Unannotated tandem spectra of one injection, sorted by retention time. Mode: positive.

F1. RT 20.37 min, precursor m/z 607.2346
(547.232,10000)
(333.221,5322)
(203.179,4808)
(181.160,4551)
(219.170,4423)
(203.136,4231)
(299.194,4231)
(437.339,4231)
(235.169,4166)
(334.208,3974)
(95.074,3846)
(305.156,3719)
(315.246,3397)
(171.102,3334)
(201.131,3334)
(237.217,3142)
(548.234,3142)

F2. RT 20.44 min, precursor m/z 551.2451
(315.082,10000)
(316.085,1735)
(283.213,947)
(265.193,816)
(217.156,544)
(301.208,499)
(235.172,420)
(189.160,403)
(317.242,380)
(163.113,368)
(201.159,329)
(203.177,329)
(219.183,329)
(175.154,317)
(191.179,312)
(299.246,312)
(221.186,306)
(83.043,295)

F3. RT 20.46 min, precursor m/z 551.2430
(315.086,10000)
(316.088,2289)
(283.199,834)
(219.167,656)
(265.196,630)
(316.136,616)
(159.114,570)
(189.159,504)
(209.147,498)
(109.099,412)
(317.106,407)
(145.097,402)
(193.213,326)
(119.086,295)
(301.220,275)
(271.202,270)
(220.165,264)
(167.143,249)

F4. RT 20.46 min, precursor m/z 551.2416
(315.083,10000)
(316.089,1478)
(283.204,1155)
(235.169,555)
(189.165,502)
(219.172,471)
(121.100,382)
(179.147,329)
(301.210,311)
(317.093,306)
(300.049,298)
(159.109,280)
(177.127,280)
(149.129,271)
(372.175,271)
(233.150,266)
(207.153,258)
(125.114,253)

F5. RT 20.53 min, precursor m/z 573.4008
(317.207,10000)
(299.199,6982)
(221.188,3442)
(335.221,2427)
(301.218,2120)
(189.161,1989)
(203.177,1989)
(159.117,1683)
(119.087,1584)
(300.199,1509)
(318.212,1410)
(289.220,1289)
(281.191,1224)
(139.084,1202)
(205.156,1115)
(227.167,1060)
(313.269,1038)
(145.102,1027)

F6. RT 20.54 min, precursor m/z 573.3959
(317.209,10000)
(299.198,9814)
(221.189,4092)
(189.164,3279)
(300.195,3206)
(318.206,3027)
(335.216,2744)
(203.183,2578)
(301.213,2527)
(219.172,1514)
(159.111,1420)
(281.187,1305)
(145.099,1273)
(123.112,1148)
(161.130,1002)
(205.157,1002)
(283.204,992)
(272.200,981)

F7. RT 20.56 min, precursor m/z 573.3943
(299.197,10000)
(317.207,7720)
(221.194,3611)
(203.177,3333)
(318.212,2795)
(301.212,2197)
(300.198,2137)
(189.167,1750)
(219.180,1683)
(335.215,1658)
(283.212,1616)
(289.214,1406)
(205.161,1346)
(139.076,1237)
(119.084,1204)
(204.182,1111)
(222.194,1027)
(225.127,968)

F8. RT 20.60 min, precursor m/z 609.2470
(591.266,10000)
(592.285,5926)
(592.241,5765)
(593.249,3916)
(209.151,3387)
(278.184,3387)
(335.235,3280)
(376.239,3017)
(95.056,2963)
(265.158,2963)
(325.235,2858)

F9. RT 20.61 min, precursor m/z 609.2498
(591.256,10000)
(592.263,2713)
(531.252,1838)
(364.242,1269)
(559.227,1247)
(239.164,1226)
(427.102,1181)
(168.104,1116)
(590.173,1116)
(334.198,1072)

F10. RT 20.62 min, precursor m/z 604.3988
(333.203,10000)
(315.193,9058)
(351.212,5610)
(297.177,3467)
(203.138,3455)
(201.162,2810)
(291.191,2500)
(273.176,2322)
(175.148,2045)
(287.202,1855)
(316.208,1823)
(352.217,1689)
(334.209,1633)
(275.165,1511)
(305.220,1400)
(237.185,1311)
(219.173,1234)
(299.206,1155)

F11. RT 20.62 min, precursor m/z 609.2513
(591.253,10000)
(592.249,4452)
(559.219,2445)
(531.235,1740)
(592.388,1269)
(593.254,1207)
(486.227,1128)
(532.248,1066)
(533.247,1066)
(503.256,940)
(315.186,909)
(475.269,909)
(593.312,878)
(395.231,830)
(485.227,815)
(477.226,753)

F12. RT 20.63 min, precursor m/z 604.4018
(333.201,10000)
(315.192,8413)
(203.141,3711)
(351.212,3555)
(334.209,2264)
(287.193,1934)
(273.177,1820)
(161.132,1498)
(201.163,1498)
(291.191,1489)
(316.196,1324)
(219.171,1316)
(297.190,1089)
(275.162,1046)
(271.166,984)
(269.188,958)
(351.266,932)
(175.143,880)

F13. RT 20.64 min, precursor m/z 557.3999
(283.205,10000)
(301.212,6538)
(189.165,4802)
(319.223,3992)
(265.194,3774)
(209.132,3223)
(159.117,3149)
(203.179,2837)
(284.207,2422)
(221.187,2350)
(266.196,2048)
(223.143,1434)
(302.213,1393)
(173.126,1112)
(320.218,1081)
(109.104,915)
(121.106,873)
(139.076,863)

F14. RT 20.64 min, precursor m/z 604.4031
(333.204,10000)
(315.193,4973)
(351.213,2539)
(203.144,2379)
(201.166,2201)
(175.145,2085)
(334.205,2085)
(316.202,1827)
(305.215,1666)
(291.194,1639)
(287.200,1542)
(273.178,1382)
(219.175,1248)
(257.161,1034)
(275.167,1034)
(352.216,1007)
(307.186,936)
(159.116,883)

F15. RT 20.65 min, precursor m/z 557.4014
(283.204,10000)
(301.211,7334)
(189.162,6045)
(265.193,5327)
(221.193,3345)
(209.134,3308)
(284.208,2727)
(203.175,2534)
(159.112,2451)
(319.224,2388)
(266.191,1401)
(302.219,1364)
(320.227,1032)
(139.073,995)
(207.164,968)
(210.136,949)
(219.176,931)
(195.116,912)

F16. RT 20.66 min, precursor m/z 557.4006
(283.204,10000)
(301.212,9551)
(189.159,7778)
(265.193,6758)
(221.192,6050)
(209.129,4412)
(203.178,3535)
(266.190,3323)
(319.220,3154)
(159.115,2939)
(284.200,2739)
(121.102,1919)
(190.168,1729)
(319.266,1683)
(302.214,1650)
(195.119,1560)
(223.161,1257)
(204.179,1223)

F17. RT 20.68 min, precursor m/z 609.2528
(591.251,10000)
(592.260,5154)
(559.246,1420)
(333.208,967)
(531.270,955)
(531.224,943)
(559.179,870)
(560.212,796)
(149.139,747)
(566.527,747)
(591.432,698)
(274.234,637)
(352.349,637)
(389.213,637)
(549.250,637)
(607.343,600)

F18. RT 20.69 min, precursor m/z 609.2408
(591.252,10000)
(592.261,4027)
(531.236,3622)
(219.168,2352)
(107.084,1652)
(591.432,1652)
(577.231,1293)
(591.375,1272)
(283.209,1187)
(532.245,1187)
(565.686,1187)
(592.359,1166)
(554.718,1144)
(201.169,1102)
(561.307,1081)
(315.184,1038)

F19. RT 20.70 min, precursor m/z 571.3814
(299.199,10000)
(317.204,6318)
(219.172,3252)
(201.165,2140)
(205.157,1542)
(237.181,1401)
(145.101,1205)
(203.177,1168)
(318.216,1140)
(289.213,1010)
(161.131,963)
(271.203,934)
(271.243,813)
(191.177,804)
(281.199,795)
(300.197,785)
(175.147,739)
(289.253,729)

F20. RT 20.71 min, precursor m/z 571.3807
(299.198,10000)
(219.173,5952)
(317.207,5815)
(300.202,2428)
(237.180,2251)
(145.101,1915)
(271.209,1836)
(281.181,1550)
(205.160,1510)
(201.166,1353)
(163.113,1302)
(289.215,1293)
(203.168,1175)
(141.090,1046)
(335.221,997)
(83.086,987)
(119.087,948)
(187.140,948)

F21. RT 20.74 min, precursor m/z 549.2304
(329.062,10000)
(330.070,4470)
(331.081,4089)
(219.171,1199)
(315.085,1134)
(332.095,992)
(282.180,807)
(279.186,643)
(547.226,600)
(316.066,578)
(333.087,534)

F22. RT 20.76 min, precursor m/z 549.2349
(329.062,10000)
(549.241,7534)
(331.081,5093)
(330.066,3513)
(219.172,1243)
(315.084,1135)
(332.081,1049)
(207.165,962)
(135.111,844)
(191.197,822)
(497.369,649)
(333.065,627)
(547.240,627)
(151.103,605)
(177.135,584)
(193.855,584)
(171.132,540)
(217.161,540)

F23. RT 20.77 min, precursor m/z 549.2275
(329.063,10000)
(331.076,4351)
(330.073,2455)
(189.159,911)
(315.089,879)
(331.161,879)
(201.148,740)
(219.173,675)
(201.181,643)
(332.078,622)
(225.211,611)
(279.180,611)
(221.180,590)
(139.078,525)

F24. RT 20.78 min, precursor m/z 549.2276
(329.067,10000)
(331.075,5441)
(330.069,3551)
(315.083,1787)
(219.180,1121)
(332.079,986)
(215.136,851)
(259.176,800)
(221.160,779)
(173.089,561)
(353.119,540)
(159.113,530)
(201.175,530)

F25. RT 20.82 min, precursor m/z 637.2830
(581.237,10000)
(582.243,5453)
(393.088,1854)
(347.200,1293)
(534.667,1218)
(365.297,1162)
(581.516,936)
(583.233,936)
(525.195,918)

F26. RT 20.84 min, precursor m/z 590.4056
(219.175,10000)
(283.200,1974)
(299.196,1464)
(305.177,1455)
(220.169,1299)
(335.217,1283)
(189.157,1201)
(318.227,1118)
(201.165,954)
(317.213,806)
(215.138,765)
(281.187,748)
(301.204,748)
(203.177,658)
(265.191,633)
(209.131,625)
(202.166,576)
(319.222,576)

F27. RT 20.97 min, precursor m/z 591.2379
(203.174,10000)
(147.118,5077)
(283.200,4634)
(301.243,4562)
(237.190,4267)
(249.193,4192)
(305.170,4192)
(282.194,3824)

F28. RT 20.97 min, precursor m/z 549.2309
(329.064,10000)
(330.065,2905)
(549.234,2581)
(331.081,1066)
(315.077,529)
(201.139,513)
(261.221,474)
(342.069,418)
(204.170,403)

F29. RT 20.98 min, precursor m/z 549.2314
(329.064,10000)
(330.070,5073)
(331.085,2898)
(329.193,739)
(315.085,645)
(135.113,626)
(201.187,598)
(185.092,561)
(220.178,561)
(121.114,533)
(469.820,523)
(177.117,495)
(281.161,495)
(233.168,467)

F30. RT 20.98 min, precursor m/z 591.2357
(305.183,10000)
(237.196,9728)
(219.180,7067)
(299.185,5873)
(97.077,5690)
(173.096,5597)
(301.221,5597)
(219.213,5139)
(283.202,4678)
(337.176,4678)
(201.155,4496)
(353.359,4496)

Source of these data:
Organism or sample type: Eremophila spectabilis
Mass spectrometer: micrOTOF-Q II
Preparation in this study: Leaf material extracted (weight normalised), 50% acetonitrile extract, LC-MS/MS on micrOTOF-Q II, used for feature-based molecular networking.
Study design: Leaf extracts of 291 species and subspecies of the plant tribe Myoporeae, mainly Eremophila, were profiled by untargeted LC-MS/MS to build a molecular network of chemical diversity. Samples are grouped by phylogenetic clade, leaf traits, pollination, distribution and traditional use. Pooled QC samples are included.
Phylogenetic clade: h12
Setting: eremean
Material: leaf extract
Data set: Plant tribe Myoporeae: 291 species and subspecies
Accession: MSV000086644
